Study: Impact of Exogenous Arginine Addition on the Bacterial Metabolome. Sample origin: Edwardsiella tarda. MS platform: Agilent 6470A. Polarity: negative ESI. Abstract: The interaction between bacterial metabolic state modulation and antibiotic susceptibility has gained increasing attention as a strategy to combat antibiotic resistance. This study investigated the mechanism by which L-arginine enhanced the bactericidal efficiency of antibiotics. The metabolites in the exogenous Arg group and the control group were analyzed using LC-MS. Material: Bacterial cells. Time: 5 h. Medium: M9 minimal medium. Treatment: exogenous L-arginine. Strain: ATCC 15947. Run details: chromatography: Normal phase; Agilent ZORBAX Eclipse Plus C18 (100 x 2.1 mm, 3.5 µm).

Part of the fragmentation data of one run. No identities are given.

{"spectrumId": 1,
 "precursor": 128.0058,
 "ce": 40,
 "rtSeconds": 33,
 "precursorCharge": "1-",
 "mass": [62.744,57.870],
 "height": [1000,893]}

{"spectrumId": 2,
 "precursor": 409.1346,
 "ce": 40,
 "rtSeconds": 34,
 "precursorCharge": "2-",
 "mass": [174.878,352.798,218.868,308.809,130.888,364.798,264.819,262.858,320.808,252.819,370.809,280.868,176.857,236.879,263.775,175.849,103.919,178.873,282.793,87.924,280.814,236.824,284.807,234.808,326.818,162.877,353.798,193.860,160.862,268.852],
 "height": [1000,892,563,545,520,475,345,252,190,163,144,139,119,92,91,83,80,73,70,68,65,60,60,48,47,47,46,44,44,42]}

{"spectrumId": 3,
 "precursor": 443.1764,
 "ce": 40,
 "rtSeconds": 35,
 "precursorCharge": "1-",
 "mass": [146.883,103.919,352.799,87.924,336.805,297.825,190.873,278.853,308.809,176.857,224.780,208.840,165.208,96.969,107.955,162.878,179.837,101.965],
 "height": [1000,772,680,677,628,613,574,517,502,428,421,389,365,358,341,323,310,305]}

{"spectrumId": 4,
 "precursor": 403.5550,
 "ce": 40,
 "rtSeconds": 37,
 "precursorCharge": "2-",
 "mass": [78.958,134.046,403.555,146.938,102.947,158.925,728.157,190.928,220.930,267.234,96.968,339.080,144.943,336.028,382.551,100.952],
 "height": [1000,353,122,103,96,80,75,74,69,62,60,53,49,46,44,40]}

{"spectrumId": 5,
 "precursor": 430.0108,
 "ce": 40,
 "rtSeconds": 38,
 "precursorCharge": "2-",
 "mass": [78.958,220.288,781.068],
 "height": [1000,125,40]}

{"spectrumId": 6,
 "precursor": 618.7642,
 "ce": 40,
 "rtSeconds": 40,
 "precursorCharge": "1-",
 "mass": [146.937,102.948,190.928,336.859,391.467,474.759,243.184],
 "height": [1000,632,591,331,186,165,147]}

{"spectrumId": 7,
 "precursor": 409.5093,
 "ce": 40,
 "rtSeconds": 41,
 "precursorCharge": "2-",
 "mass": [174.878,352.798,308.808,218.868,130.888,78.958,268.850,224.860,364.798,264.819,340.835,262.858,312.840,218.193,280.868,370.812,236.878,206.849,252.819,320.809,218.219,353.799,296.846,103.919,326.819,193.860,102.947,263.775,282.793,178.872,87.924,175.850,365.800,176.857,280.813,175.878],
 "height": [1000,821,555,545,533,526,470,450,374,365,270,252,234,229,225,214,197,181,163,156,127,121,120,118,113,110,106,102,102,99,93,87,84,83,76,75]}

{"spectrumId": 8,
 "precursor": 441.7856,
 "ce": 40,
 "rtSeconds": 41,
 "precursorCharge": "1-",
 "mass": [283.801,99.924,356.432,125.048,115.046],
 "height": [1000,740,468,435,364]}

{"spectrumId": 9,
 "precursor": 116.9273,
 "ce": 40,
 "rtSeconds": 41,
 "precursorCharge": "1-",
 "mass": [116.928,99.925,100.925,73.028],
 "height": [1000,164,16,12]}

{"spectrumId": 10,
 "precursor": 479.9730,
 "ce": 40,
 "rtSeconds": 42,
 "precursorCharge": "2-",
 "mass": [219.034,99.924,146.938,102.948,78.958,190.928,435.967,134.046,100.952,277.791,188.932,367.733,433.833,144.942,461.340,506.629,75.296,373.611,166.131,120.296,269.847,75.207,303.106],
 "height": [1000,689,577,444,417,409,377,338,223,196,178,156,154,153,140,139,132,132,127,121,121,111,110]}

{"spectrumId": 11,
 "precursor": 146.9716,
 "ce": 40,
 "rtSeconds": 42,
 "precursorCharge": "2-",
 "mass": [102.948,87.924,58.958,218.055,105.935,103.919,218.082],
 "height": [1000,559,187,66,55,54,46]}

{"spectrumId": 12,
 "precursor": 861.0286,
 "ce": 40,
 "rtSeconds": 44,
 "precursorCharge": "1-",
 "mass": [324.801,310.821,292.810,861.030,224.802,377.347,632.802],
 "height": [1000,731,520,426,359,345,315]}

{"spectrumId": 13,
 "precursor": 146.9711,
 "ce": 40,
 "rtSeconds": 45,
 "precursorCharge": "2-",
 "mass": [102.948,87.924,58.958,218.853,105.935,103.919,90.932,123.945],
 "height": [1000,518,143,79,60,53,47,46]}

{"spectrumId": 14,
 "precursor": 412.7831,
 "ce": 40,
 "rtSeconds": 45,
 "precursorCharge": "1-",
 "mass": [221.250,99.925,283.800,363.444,278.799,143.098],
 "height": [1000,802,498,337,285,267]}

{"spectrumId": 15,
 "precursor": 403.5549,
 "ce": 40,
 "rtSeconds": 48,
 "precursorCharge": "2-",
 "mass": [78.958,218.270,134.046,99.924,267.232,102.947,146.937,199.850,158.924,96.969,190.928,100.952,189.930,257.859,202.281,705.640,188.932,249.150,542.143,187.692,121.175,98.519,103.919,128.522,86.324],
 "height": [1000,623,323,269,265,236,165,120,111,109,95,93,93,84,76,73,71,71,70,68,67,67,65,65,64]}

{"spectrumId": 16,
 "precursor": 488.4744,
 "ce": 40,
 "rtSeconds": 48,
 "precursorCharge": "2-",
 "mass": [218.268,134.046,146.938,78.958,102.947,218.294,190.926,435.461,567.848,528.220,118.941,265.838,154.155,154.300,130.737,840.028,153.293,77.413],
 "height": [1000,405,403,337,314,257,240,175,164,146,140,136,133,129,129,126,117,108]}

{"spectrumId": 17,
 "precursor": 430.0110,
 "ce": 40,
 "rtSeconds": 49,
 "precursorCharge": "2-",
 "mass": [78.958,218.057,99.925,781.075],
 "height": [1000,298,53,48]}

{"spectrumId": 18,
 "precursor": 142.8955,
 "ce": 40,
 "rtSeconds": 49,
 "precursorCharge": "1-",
 "mass": [98.906,75.008,128.011,103.892,60.071],
 "height": [1000,896,678,365,344]}

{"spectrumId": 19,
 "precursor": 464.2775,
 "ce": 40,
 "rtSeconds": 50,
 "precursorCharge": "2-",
 "mass": [267.232,221.606,464.278,283.801,99.925,78.958,101.813,306.816,303.439,100.652,166.207,255.839,109.760,180.070],
 "height": [1000,556,470,359,227,179,170,168,157,153,140,134,130,117]}

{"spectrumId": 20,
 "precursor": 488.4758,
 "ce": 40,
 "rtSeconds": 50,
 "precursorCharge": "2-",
 "mass": [220.586,435.463,134.046,190.928,146.937,78.958,99.924,102.948,382.757,136.909,178.490,444.466,130.593,117.513,82.748,309.366,352.724,328.827,130.822],
 "height": [1000,678,545,457,447,343,335,315,304,260,257,245,239,232,231,215,211,195,183]}

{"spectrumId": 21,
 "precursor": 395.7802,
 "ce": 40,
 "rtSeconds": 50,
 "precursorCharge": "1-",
 "mass": [283.801,99.925,227.201,104.914,84.070,233.800],
 "height": [1000,429,405,331,300,283]}

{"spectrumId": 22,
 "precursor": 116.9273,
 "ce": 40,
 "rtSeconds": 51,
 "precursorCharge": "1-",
 "mass": [116.928,99.925,100.925],
 "height": [1000,180,12]}

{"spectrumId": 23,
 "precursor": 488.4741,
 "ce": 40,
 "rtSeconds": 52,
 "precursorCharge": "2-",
 "mass": [220.888,435.463,134.046,78.958,146.938,99.925,102.948,136.909,190.929,587.618,180.900,100.932,210.144,253.060,516.578,147.052,310.549,229.395],
 "height": [1000,634,559,527,494,490,391,380,316,301,266,265,251,242,237,232,222,220]}

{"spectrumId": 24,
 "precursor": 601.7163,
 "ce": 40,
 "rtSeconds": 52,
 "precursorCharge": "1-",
 "mass": [307.857,110.146,514.616,333.411,251.164],
 "height": [1000,575,454,451,404]}

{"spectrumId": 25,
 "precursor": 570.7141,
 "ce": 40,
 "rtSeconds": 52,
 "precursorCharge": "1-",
 "mass": [219.978,327.264,473.882,59.008,234.122,82.952],
 "height": [1000,199,181,152,151,145]}

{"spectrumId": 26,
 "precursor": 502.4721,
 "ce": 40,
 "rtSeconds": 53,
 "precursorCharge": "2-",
 "mass": [219.997,102.948,146.938,134.046,352.854,353.858,218.868,79.767,745.427,324.787,184.379,99.925,742.333,73.001,126.215,190.847,190.119,108.598],
 "height": [1000,350,349,317,249,239,225,210,188,185,185,184,174,171,169,163,159,159]}

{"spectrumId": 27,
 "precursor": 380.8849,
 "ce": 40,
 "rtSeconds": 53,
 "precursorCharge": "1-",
 "mass": [218.067,218.093,99.925,205.861,291.856,334.810,329.060,297.802,74.017,55.064],
 "height": [1000,301,275,179,167,139,138,137,132,108]}

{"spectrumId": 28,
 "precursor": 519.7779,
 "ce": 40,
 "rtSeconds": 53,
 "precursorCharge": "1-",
 "mass": [218.066,218.057,307.857,224.797,99.925,305.860,218.017,255.001,218.101,92.877],
 "height": [1000,990,546,460,395,377,352,346,337,300]}

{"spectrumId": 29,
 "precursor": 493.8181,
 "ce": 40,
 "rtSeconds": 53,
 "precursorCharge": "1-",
 "mass": [218.370,99.925,218.343,214.817,59.690,432.590,249.619,121.597,139.256,93.583],
 "height": [1000,307,234,142,136,133,126,123,117,115]}

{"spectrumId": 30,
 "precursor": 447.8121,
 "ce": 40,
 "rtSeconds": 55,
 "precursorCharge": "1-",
 "mass": [220.228,99.925,401.807,429.811,61.057,139.893],
 "height": [1000,484,273,229,208,187]}

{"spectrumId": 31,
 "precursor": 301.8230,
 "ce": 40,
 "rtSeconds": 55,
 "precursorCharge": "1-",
 "mass": [110.895,95.908,99.925,103.919,243.812,156.895,257.815,67.075,213.843,233.858,258.821,51.928,81.884,78.958],
 "height": [1000,791,600,485,474,365,362,321,319,313,309,258,246,232]}

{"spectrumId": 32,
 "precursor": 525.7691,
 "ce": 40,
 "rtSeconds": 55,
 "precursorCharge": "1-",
 "mass": [99.924,307.856,244.120,165.206,293.837,272.207,247.737],
 "height": [1000,956,699,646,633,596,595]}

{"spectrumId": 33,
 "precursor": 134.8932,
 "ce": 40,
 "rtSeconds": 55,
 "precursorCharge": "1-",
 "mass": [134.864,134.893,134.840],
 "height": [1000,21,12]}

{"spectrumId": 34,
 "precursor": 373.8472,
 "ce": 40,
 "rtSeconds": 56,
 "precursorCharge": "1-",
 "mass": [218.346,99.925,199.850,305.862,303.465,57.542,143.461,90.506,86.784],
 "height": [1000,220,209,127,114,110,86,84,82]}

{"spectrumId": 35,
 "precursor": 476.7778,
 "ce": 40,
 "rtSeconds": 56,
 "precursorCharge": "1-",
 "mass": [364.798,220.248,220.221,308.807,99.925,80.041,279.001,135.926],
 "height": [1000,804,734,417,348,292,264,243]}

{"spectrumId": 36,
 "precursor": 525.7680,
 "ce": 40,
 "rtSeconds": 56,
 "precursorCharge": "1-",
 "mass": [218.744,218.716,99.925,61.584,367.403,78.584],
 "height": [1000,780,330,241,234,228]}

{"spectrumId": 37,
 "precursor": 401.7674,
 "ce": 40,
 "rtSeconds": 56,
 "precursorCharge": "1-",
 "mass": [99.925,277.792,303.446,263.813,135.361,64.369,57.232,73.681],
 "height": [1000,877,799,501,382,358,355,315]}

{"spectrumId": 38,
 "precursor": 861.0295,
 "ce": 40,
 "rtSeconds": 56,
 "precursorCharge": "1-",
 "mass": [324.803,427.496,670.826,571.795,214.862,252.193],
 "height": [1000,560,458,442,409,349]}

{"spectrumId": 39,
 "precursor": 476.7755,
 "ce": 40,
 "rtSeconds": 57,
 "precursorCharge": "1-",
 "mass": [221.174,364.799,58.205,109.267,117.101],
 "height": [1000,426,217,217,201]}

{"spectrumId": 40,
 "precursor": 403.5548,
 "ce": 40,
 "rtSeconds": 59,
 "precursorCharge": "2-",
 "mass": [78.958,267.232,99.924,221.793,134.046,102.947,403.556,215.845,267.204,199.851,257.860,728.168,284.427,89.417,86.958,213.684],
 "height": [1000,814,537,511,389,293,246,199,190,188,188,186,163,159,158,148]}
